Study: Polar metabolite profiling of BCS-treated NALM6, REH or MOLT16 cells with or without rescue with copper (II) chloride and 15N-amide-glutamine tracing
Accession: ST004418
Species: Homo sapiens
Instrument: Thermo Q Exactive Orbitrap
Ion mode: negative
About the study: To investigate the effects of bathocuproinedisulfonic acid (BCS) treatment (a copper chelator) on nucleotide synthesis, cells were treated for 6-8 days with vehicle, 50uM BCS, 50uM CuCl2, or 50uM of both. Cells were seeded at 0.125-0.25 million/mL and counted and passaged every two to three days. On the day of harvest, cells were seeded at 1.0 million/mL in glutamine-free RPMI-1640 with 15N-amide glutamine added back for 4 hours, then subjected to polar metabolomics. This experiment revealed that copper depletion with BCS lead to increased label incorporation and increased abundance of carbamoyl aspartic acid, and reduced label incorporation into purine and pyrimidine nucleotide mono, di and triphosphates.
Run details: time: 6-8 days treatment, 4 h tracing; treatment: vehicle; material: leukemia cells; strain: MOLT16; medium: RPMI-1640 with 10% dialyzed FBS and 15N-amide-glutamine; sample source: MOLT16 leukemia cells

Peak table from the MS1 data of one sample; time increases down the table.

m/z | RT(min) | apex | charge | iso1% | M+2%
188.871 | 19.01 | 1.9e5 | - | - | -
400.652 | 19.01 | 1.8e5 | - | - | -
694.760 | 19.01 | 1.6e5 | - | - | -
162.954 | 19.04 | 7.7e5 | - | - | -
122.965 | 19.04 | 3.4e5 | - | - | -
825.061 | 19.04 | 3.3e5 | - | - | -
860.383 | 19.04 | 2.7e5 | - | - | -
931.193 | 19.04 | 2.6e5 | - | - | -
294.882 | 19.04 | 2.4e5 | - | - | -
123.005 | 19.04 | 2.3e5 | - | - | -
116.964 | 19.04 | 2.3e5 | - | - | -
103.414 | 19.04 | 2.2e5 | - | - | -
590.816 | 19.04 | 2.2e5 | - | - | -
288.888 | 19.04 | 2.1e5 | - | - | -
400.834 | 19.04 | 1.6e5 | - | - | -
655.291 | 19.04 | 1.6e5 | - | - | -
527.832 | 19.04 | 1.5e5 | - | - | -
270.929 | 19.05 | 6.5e5 | - | - | -
286.891 | 19.06 | 6.8e5 | - | - | -
163.017 | 19.06 | 5.2e5 | - | - | -
739.761 | 19.06 | 5.0e5 | - | - | -
229.026 | 19.06 | 4.5e5 | - | - | -
898.207 | 19.06 | 4.3e5 | - | - | -
392.856 | 19.06 | 4.1e5 | - | - | -
182.924 | 19.06 | 3.6e5 | - | - | -
789.739 | 19.06 | 3.6e5 | - | - | -
266.930 | 19.06 | 3.3e5 | - | - | -
246.943 | 19.06 | 3.0e5 | - | - | -
372.894 | 19.06 | 3.0e5 | - | - | -
878.711 | 19.06 | 2.8e5 | - | - | -
295.040 | 19.06 | 2.6e5 | - | - | -
228.838 | 19.06 | 2.6e5 | - | - | -
268.910 | 19.06 | 2.3e5 | - | - | -
408.884 | 19.06 | 2.0e5 | - | - | -
384.876 | 19.06 | 1.4e5 | - | - | -
334.880 | 19.08 | 4.5e5 | - | - | -
335.062 | 19.08 | 2.4e5 | - | - | -
272.922 | 19.08 | 1.9e6 | - | - | -
368.885 | 19.08 | 1.7e6 | - | - | -
164.966 | 19.08 | 1.4e6 | - | - | -
802.738 | 19.08 | 1.3e6 | - | - | -
228.944 | 19.08 | 1.0e6 | - | - | -
442.866 | 19.08 | 9.3e5 | - | - | -
482.872 | 19.08 | 7.0e5 | - | - | -
82.973 | 19.08 | 3.2e5 | - | - | -
315.903 | 19.08 | 3.1e5 | - | - | -
248.896 | 19.08 | 2.6e5 | - | - | -
527.331 | 19.08 | 2.4e5 | - | - | -
401.084 | 19.08 | 2.3e5 | - | - | -
200.959 | 19.08 | 2.3e5 | - | - | -
268.940 | 19.08 | 2.2e5 | - | - | -
76.200 | 19.08 | 2.1e5 | - | - | -
228.951 | 19.08 | 2.0e5 | - | - | -
620.813 | 19.08 | 1.9e5 | - | - | -
684.109 | 19.08 | 1.9e5 | - | - | -
254.929 | 19.08 | 1.6e5 | - | - | -
388.888 | 19.08 | 1.4e5 | - | - | -
580.814 | 19.10 | 3.9e5 | - | - | -
648.120 | 19.10 | 1.9e5 | - | - | -
498.820 | 19.10 | 1.6e5 | - | - | -
354.860 | 19.10 | 1.5e5 | - | - | -
440.836 | 19.10 | 1.5e5 | - | - | -
144.977 | 19.11 | 2.8e6 | - | - | -
348.388 | 19.11 | 2.8e6 | 2 | 48 | -
484.852 | 19.11 | 1.1e6 | - | - | -
789.405 | 19.11 | 1.0e6 | - | - | -
767.414 | 19.11 | 9.7e5 | - | - | -
686.278 | 19.11 | 9.0e5 | 2 | 63 | -
560.317 | 19.11 | 8.6e5 | 2 | 65 | -
295.406 | 19.11 | 8.1e5 | - | - | -
825.228 | 19.11 | 7.8e5 | - | - | -
246.899 | 19.11 | 6.7e5 | - | - | -
845.225 | 19.11 | 6.5e5 | - | - | -
134.975 | 19.11 | 6.3e5 | - | - | -
124.003 | 19.11 | 5.3e5 | - | - | -
760.754 | 19.11 | 4.0e5 | - | - | -
315.402 | 19.11 | 4.0e5 | - | - | -
88.004 | 19.11 | 2.1e5 | - | - | -
91.638 | 19.11 | 2.0e5 | - | - | -
333.899 | 19.11 | 2.0e5 | - | - | -
98.025 | 19.11 | 2.0e5 | - | - | -
100.219 | 19.11 | 1.9e5 | - | - | -
102.991 | 19.11 | 1.8e5 | - | - | -
70.313 | 19.11 | 1.7e5 | - | - | -
646.788 | 19.11 | 1.7e5 | - | - | -
161.954 | 19.11 | 1.7e5 | - | - | -
454.352 | 19.13 | 2.8e5 | - | - | -
468.856 | 19.13 | 2.8e5 | - | - | -
96.989 | 19.13 | 2.6e6 | - | - | -
204.972 | 19.13 | 2.3e6 | - | - | -
270.943 | 19.13 | 2.3e6 | 1 | 6 | -
401.370 | 19.13 | 2.2e6 | 1 | 7 | -
368.384 | 19.13 | 2.1e6 | - | - | -
230.937 | 19.13 | 2.1e6 | - | - | -
652.791 | 19.13 | 2.0e6 | 1 | 17 | -
877.709 | 19.13 | 1.8e6 | - | - | -
908.708 | 19.13 | 1.8e6 | - | - | -
310.936 | 19.13 | 1.8e6 | - | - | -
897.705 | 19.13 | 1.7e6 | - | - | -
376.907 | 19.13 | 1.7e6 | 1 | 8 | -
526.830 | 19.13 | 1.5e6 | 1 | 8 | -
296.908 | 19.13 | 1.4e6 | 1 | 8 | -
480.854 | 19.13 | 1.2e6 | - | - | -
950.687 | 19.13 | 1.1e6 | - | - | -
277.925 | 19.13 | 1.0e6 | - | - | -
758.755 | 19.13 | 9.7e5 | - | - | -
864.719 | 19.13 | 9.3e5 | - | - | -
613.300 | 19.13 | 9.0e5 | - | - | -
256.928 | 19.13 | 8.2e5 | - | - | -
739.260 | 19.13 | 7.9e5 | - | - | -
732.093 | 19.13 | 7.1e5 | - | - | -
164.979 | 19.13 | 5.7e5 | - | - | -
362.892 | 19.13 | 5.4e5 | - | - | -
91.640 | 19.13 | 5.3e5 | - | - | -
580.314 | 19.13 | 5.0e5 | - | - | -
375.924 | 19.13 | 4.6e5 | - | - | -
402.884 | 19.13 | 4.4e5 | - | - | -
522.864 | 19.13 | 3.6e5 | - | - | -
588.837 | 19.13 | 2.8e5 | - | - | -
100.002 | 19.13 | 2.6e5 | - | - | -
73.978 | 19.13 | 2.3e5 | - | - | -
449.862 | 19.13 | 2.0e5 | - | - | -
673.795 | 19.13 | 1.8e5 | - | - | -
439.863 | 19.13 | 1.7e5 | - | - | -
417.862 | 19.13 | 1.4e5 | - | - | -
666.282 | 19.15 | 8.5e5 | - | - | -
296.920 | 19.15 | 5.5e5 | - | - | -
453.851 | 19.16 | 2.5e6 | - | - | -
309.952 | 19.16 | 1.9e6 | 1 | 7 | -
402.873 | 19.16 | 1.9e6 | 1 | 8 | -
838.057 | 19.16 | 1.2e6 | - | - | -
895.370 | 19.16 | 1.1e6 | - | - | -
970.683 | 19.16 | 9.4e5 | - | - | -
190.956 | 19.16 | 8.7e5 | - | - | -
683.441 | 19.16 | 7.5e5 | - | - | -
508.837 | 19.16 | 6.9e5 | - | - | -
156.956 | 19.16 | 6.2e5 | - | - | -
400.890 | 19.16 | 5.6e5 | - | - | -
944.022 | 19.16 | 5.3e5 | - | - | -
294.918 | 19.16 | 5.2e5 | - | - | -
165.975 | 19.16 | 3.6e5 | - | - | -
873.713 | 19.16 | 3.1e5 | - | - | -
225.970 | 19.16 | 2.5e5 | - | - | -
692.783 | 19.16 | 2.5e5 | - | - | -
244.964 | 19.16 | 2.4e5 | - | - | -
188.872 | 19.16 | 2.4e5 | - | - | -
683.775 | 19.16 | 2.0e5 | - | - | -
82.087 | 19.16 | 1.7e5 | - | - | -
478.858 | 19.16 | 1.7e5 | - | - | -
567.831 | 19.16 | 1.6e5 | - | - | -
489.854 | 19.16 | 1.5e5 | - | - | -
87.974 | 19.16 | 1.4e5 | - | - | -
613.801 | 19.17 | 1.6e6 | - | - | -
633.797 | 19.17 | 4.7e5 | - | - | -
375.870 | 19.17 | 1.6e5 | - | - | -
394.853 | 19.17 | 1.5e5 | - | - | -
400.834 | 19.17 | 1.5e5 | - | - | -
844.723 | 19.18 | 2.1e6 | - | - | -
416.900 | 19.18 | 1.1e6 | - | - | -
983.674 | 19.18 | 9.0e5 | - | - | -
666.783 | 19.18 | 6.8e5 | - | - | -
654.789 | 19.18 | 6.4e5 | - | - | -
352.863 | 19.18 | 5.1e5 | - | - | -
792.242 | 19.18 | 5.0e5 | - | - | -
400.841 | 19.18 | 5.0e5 | - | - | -
228.948 | 19.18 | 4.5e5 | - | - | -
378.887 | 19.18 | 3.7e5 | - | - | -
243.980 | 19.18 | 3.7e5 | - | - | -
335.398 | 19.18 | 3.0e5 | - | - | -
420.865 | 19.18 | 3.0e5 | - | - | -
122.933 | 19.18 | 2.6e5 | - | - | -
458.828 | 19.18 | 2.3e5 | - | - | -
219.176 | 19.18 | 2.2e5 | - | - | -
383.890 | 19.18 | 2.1e5 | - | - | -
387.879 | 19.18 | 1.8e5 | - | - | -
386.882 | 19.18 | 1.5e5 | - | - | -
364.881 | 19.18 | 1.4e5 | - | - | -
228.921 | 19.20 | 9.3e5 | - | - | -
515.833 | 19.20 | 1.5e5 | - | - | -
203.988 | 19.20 | 1.8e6 | - | - | -
82.975 | 19.20 | 1.6e6 | - | - | -
507.837 | 19.20 | 1.3e6 | - | - | -
754.083 | 19.20 | 9.5e5 | - | - | -
162.954 | 19.20 | 8.9e5 | - | - | -
873.379 | 19.20 | 8.7e5 | - | - | -
860.048 | 19.20 | 8.5e5 | - | - | -
171.962 | 19.20 | 8.4e5 | - | - | -
228.923 | 19.20 | 7.7e5 | - | - | -
343.897 | 19.20 | 6.7e5 | - | - | -
237.933 | 19.20 | 5.7e5 | - | - | -
163.996 | 19.20 | 5.6e5 | - | - | -
614.802 | 19.20 | 5.3e5 | - | - | -
878.211 | 19.20 | 4.6e5 | - | - | -
860.382 | 19.20 | 3.8e5 | - | - | -
951.189 | 19.20 | 3.6e5 | - | - | -
481.888 | 19.20 | 3.2e5 | - | - | -
438.866 | 19.20 | 1.8e5 | - | - | -
389.872 | 19.20 | 1.6e5 | - | - | -
441.865 | 19.23 | 1.9e6 | - | - | -
633.296 | 19.23 | 8.4e5 | - | - | -
